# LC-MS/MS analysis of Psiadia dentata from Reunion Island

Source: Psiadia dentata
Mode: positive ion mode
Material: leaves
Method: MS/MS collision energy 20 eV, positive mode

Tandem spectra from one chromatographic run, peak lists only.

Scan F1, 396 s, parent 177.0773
dominant [above 50% of base peak]: 56.965 / 91.054 / 117.070 / 133.101 / 152.023 / 161.096
major [20-50%]: 93.070 / 97.991 / 105.070 / 115.054 / 119.050 / 119.087 / 125.003 / 134.012 / 136.046 / 138.992 / 143.049 / 166.028 / 167.023 / 174.985
minor [5-20%]: 116.002 / 122.030

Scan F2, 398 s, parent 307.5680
dominant [above 50% of base peak]: 163.039
major [20-50%]: 189.007 / 209.044
minor [5-20%]: 135.044 / 161.132 / 164.043 / 170.996 / 177.006 / 204.089 / 207.019 / 240.101 / 273.029 / 286.930 / 305.136 / 305.163
trace [below 5%]: 107.084 / 185.012 / 192.092 / 201.163 / 203.022 / 261.184 / 304.944

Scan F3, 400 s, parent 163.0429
dominant [above 50% of base peak]: 84.959 / 138.992
major [20-50%]: 45.034 / 56.965 / 89.039 / 116.966 / 117.033 / 120.982 / 135.044 / 138.035 / 140.030
minor [5-20%]: 57.070 / 81.068 / 97.008 / 105.070 / 107.049 / 121.967 / 136.046 / 139.981 / 145.030 / 152.023 / 163.040

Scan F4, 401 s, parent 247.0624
dominant [above 50% of base peak]: 189.013 / 198.018
major [20-50%]: 98.975 / 121.101 / 134.997 / 153.007 / 175.015 / 177.008
minor [5-20%]: 56.965 / 84.959 / 93.070 / 107.084 / 109.102 / 133.101 / 149.012 / 165.006 / 168.081 / 184.092 / 187.149 / 191.083 / 193.159 / 224.929

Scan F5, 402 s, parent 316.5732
dominant [above 50% of base peak]: 163.039
major [20-50%]: 315.049
minor [5-20%]: 107.085 / 119.086 / 164.042 / 225.164 / 255.016 / 273.028 / 287.053 / 301.181
trace [below 5%]: 95.086 / 133.100 / 135.044 / 145.028 / 147.117 / 159.117 / 177.128 / 203.023 / 237.007 / 249.027 / 250.936 / 255.172

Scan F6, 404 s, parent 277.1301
dominant [above 50% of base peak]: 209.044
major [20-50%]: 163.039
minor [5-20%]: 98.976 / 99.987 / 134.996 / 136.008 / 176.078 / 177.085 / 185.082 / 186.091 / 191.082 / 194.021 / 197.085 / 206.089 / 210.047 / 213.099 / 228.907 / 228.960 / 229.993 / 234.953 / 246.918 / 275.164

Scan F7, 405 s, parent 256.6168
dominant [above 50% of base peak]: 167.070
major [20-50%]: 89.059 / 98.976 / 121.101 / 177.086 / 191.083 / 214.086 / 250.938
minor [5-20%]: 81.070 / 84.960 / 95.085 / 133.087 / 134.997 / 151.040 / 153.007 / 168.080 / 197.086 / 197.118 / 205.080 / 213.104 / 215.095 / 234.959

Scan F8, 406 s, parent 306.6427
dominant [above 50% of base peak]: 189.007
major [20-50%]: 95.084 / 107.085 / 109.101 / 121.101 / 163.039 / 170.996 / 177.006 / 187.148 / 207.017 / 209.045 / 213.096 / 220.103 / 229.109 / 240.102 / 249.107 / 250.113 / 261.182 / 263.080 / 277.121 / 286.123 / 305.134

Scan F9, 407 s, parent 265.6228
dominant [above 50% of base peak]: 98.975 / 134.996 / 153.007 / 168.080 / 179.034
major [20-50%]: 116.986 / 121.101 / 140.002 / 158.013 / 176.022 / 176.079 / 177.085 / 189.086 / 190.075 / 191.083 / 197.083 / 199.081 / 206.089 / 220.086 / 259.169 / 261.185 / 263.080

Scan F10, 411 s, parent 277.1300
dominant [above 50% of base peak]: 209.044
minor [5-20%]: 98.975 / 99.987 / 107.086 / 121.101 / 136.008 / 153.007 / 163.038 / 176.023 / 184.093 / 185.083 / 187.148 / 193.099 / 194.020 / 195.027 / 197.084 / 206.088 / 210.047 / 213.094 / 228.908 / 229.995 / 275.161

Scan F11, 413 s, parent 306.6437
dominant [above 50% of base peak]: 161.132 / 163.038 / 170.997 / 189.008 / 207.017
major [20-50%]: 93.069 / 95.085 / 107.086 / 133.102 / 135.116 / 147.116 / 158.996 / 159.116 / 177.007 / 209.045 / 213.095 / 220.103 / 240.104 / 249.106 / 273.184 / 275.092 / 286.125

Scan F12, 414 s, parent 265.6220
dominant [above 50% of base peak]: 98.975 / 134.997 / 153.007 / 168.080 / 189.085 / 190.076
major [20-50%]: 95.085 / 121.102 / 145.101 / 158.011 / 159.117 / 176.078 / 179.034 / 187.147 / 188.078 / 191.083 / 197.083 / 198.091 / 199.080 / 206.089 / 220.086 / 261.185

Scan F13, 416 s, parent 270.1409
dominant [above 50% of base peak]: 95.085 / 98.975 / 119.086 / 121.102 / 134.997 / 145.102 / 153.007 / 161.133 / 168.079 / 175.087 / 189.085 / 191.083 / 197.083 / 198.091 / 207.094
major [20-50%]: 133.101 / 147.115 / 158.014 / 163.038 / 176.024 / 199.079 / 206.091

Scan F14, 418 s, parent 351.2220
dominant [above 50% of base peak]: 257.154 / 273.185 / 285.185 / 297.186 / 303.196 / 315.195 / 333.206 / 349.199
major [20-50%]: 95.085 / 109.102 / 111.080 / 119.086 / 121.102 / 133.101 / 159.117 / 161.133 / 187.149 / 255.175 / 267.174 / 269.191 / 275.164 / 287.201

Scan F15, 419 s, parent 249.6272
dominant [above 50% of base peak]: 93.070 / 97.992 / 98.975 / 107.086 / 121.101 / 134.996 / 147.117 / 153.005 / 154.020 / 173.131 / 233.153 / 245.032 / 247.086
major [20-50%]: 95.085 / 133.101 / 161.132 / 169.990 / 184.092 / 186.092 / 187.147 / 197.083 / 231.139

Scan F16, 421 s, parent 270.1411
dominant [above 50% of base peak]: 95.086 / 98.976 / 121.101 / 133.101 / 134.997 / 145.101 / 159.117 / 161.132 / 187.148 / 198.091 / 243.211 / 245.032
major [20-50%]: 81.070 / 93.070 / 107.086 / 119.086 / 135.117 / 153.007 / 163.113 / 176.023 / 192.092 / 213.023

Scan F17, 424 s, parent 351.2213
dominant [above 50% of base peak]: 111.081 / 315.195 / 321.205 / 333.205
major [20-50%]: 197.081 / 255.174 / 257.153 / 269.191 / 273.184 / 275.164 / 285.185 / 287.200 / 293.175 / 297.184 / 303.195 / 334.209
minor [5-20%]: 95.086 / 109.101 / 121.101 / 133.101 / 149.133 / 349.200

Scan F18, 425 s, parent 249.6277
dominant [above 50% of base peak]: 234.052
major [20-50%]: 56.965 / 81.070 / 95.086 / 98.975 / 105.070 / 107.085 / 121.102 / 133.101 / 145.101 / 161.133 / 173.133 / 175.075 / 177.007 / 206.089 / 213.023 / 233.153
minor [5-20%]: 109.102 / 119.086 / 154.019 / 189.085 / 198.092

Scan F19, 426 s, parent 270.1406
dominant [above 50% of base peak]: 98.975 / 107.086 / 121.101 / 153.006 / 183.085 / 189.086 / 197.084 / 198.091 / 206.089 / 211.080 / 213.095 / 220.085 / 229.092
major [20-50%]: 95.086 / 105.070 / 133.101 / 159.117 / 161.132 / 176.022 / 176.095 / 191.083 / 215.144

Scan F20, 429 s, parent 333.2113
dominant [above 50% of base peak]: 111.080 / 189.008 / 207.065 / 255.174 / 257.153 / 273.185 / 297.184 / 301.178 / 315.195 / 319.189
major [20-50%]: 121.101 / 133.102 / 145.101 / 207.017 / 240.103 / 267.173 / 269.190 / 275.163 / 285.183 / 287.200 / 318.037 / 331.208

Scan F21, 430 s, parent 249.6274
dominant [above 50% of base peak]: 56.965 / 95.085 / 121.101 / 184.094 / 206.088 / 233.154
major [20-50%]: 107.085 / 109.101 / 119.086 / 145.101 / 147.118 / 159.117 / 161.133 / 167.090 / 174.079 / 176.095 / 183.086 / 189.085 / 197.084 / 198.090 / 207.096 / 234.052

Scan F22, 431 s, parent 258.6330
dominant [above 50% of base peak]: 98.975 / 134.996 / 147.116 / 153.007 / 158.012 / 182.078 / 183.085 / 184.093 / 191.082 / 192.091 / 196.093 / 197.085 / 198.090 / 205.099
major [20-50%]: 56.965 / 107.085 / 121.101 / 133.101 / 159.117 / 176.077 / 189.086 / 213.096

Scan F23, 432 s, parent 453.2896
dominant [above 50% of base peak]: 245.189 / 285.220 / 303.231
major [20-50%]: 227.179 / 255.210 / 273.220 / 304.235 / 321.241 / 450.285
minor [5-20%]: 73.029 / 118.086 / 145.101 / 163.039 / 177.127 / 195.138 / 246.193 / 257.226 / 267.212 / 286.224 / 287.236 / 322.245 / 451.288

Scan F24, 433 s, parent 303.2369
dominant [above 50% of base peak]: 163.039
major [20-50%]: 95.086 / 121.101 / 147.117 / 189.007 / 285.221
minor [5-20%]: 107.085 / 109.101 / 119.085 / 133.101 / 135.044 / 135.118 / 161.132 / 177.006 / 185.132 / 201.163 / 209.044 / 219.017 / 227.179 / 245.190 / 255.175 / 283.172

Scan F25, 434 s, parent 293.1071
dominant [above 50% of base peak]: 209.044
minor [5-20%]: 194.021 / 210.048

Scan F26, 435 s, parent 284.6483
dominant [above 50% of base peak]: 98.975 / 153.007 / 189.087 / 204.091 / 213.096
major [20-50%]: 81.070 / 95.085 / 105.070 / 119.085 / 121.101 / 133.100 / 134.997 / 158.013 / 176.023 / 183.085 / 184.092 / 187.147 / 198.091 / 200.106 / 222.102 / 233.153 / 238.115

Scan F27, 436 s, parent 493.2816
dominant [above 50% of base peak]: 163.039 / 209.045 / 493.276
major [20-50%]: 133.051 / 271.166 / 293.102 / 317.066 / 345.171 / 377.187 / 407.168 / 411.170 / 427.173 / 451.171 / 453.178 / 455.171 / 467.161 / 469.168 / 471.181 / 487.183 / 491.187 / 491.250 / 491.262

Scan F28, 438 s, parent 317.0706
dominant [above 50% of base peak]: 302.041
minor [5-20%]: 109.101 / 163.039 / 177.055 / 303.045 / 315.050 / 315.086 / 315.195
trace [below 5%]: 95.086 / 119.086 / 121.028 / 121.101 / 133.103 / 145.101 / 149.132 / 175.148 / 241.158 / 250.940 / 261.107 / 297.182 / 299.199 / 315.176

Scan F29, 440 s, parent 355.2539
dominant [above 50% of base peak]: 111.080 / 121.100 / 149.130 / 163.039 / 209.044 / 289.072 / 291.231 / 309.243 / 316.197 / 317.067 / 322.206 / 334.209
major [20-50%]: 93.070 / 107.086 / 109.101 / 118.086 / 255.212 / 273.224 / 294.177 / 301.215 / 323.210 / 352.220

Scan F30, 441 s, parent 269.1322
dominant [above 50% of base peak]: 81.070 / 95.087 / 98.975 / 107.085 / 119.085 / 147.116 / 187.148 / 191.083 / 197.083 / 206.088 / 267.121
major [20-50%]: 93.070 / 97.991 / 109.101 / 121.101 / 131.085 / 133.101 / 145.101 / 149.095 / 161.133 / 163.040 / 191.107
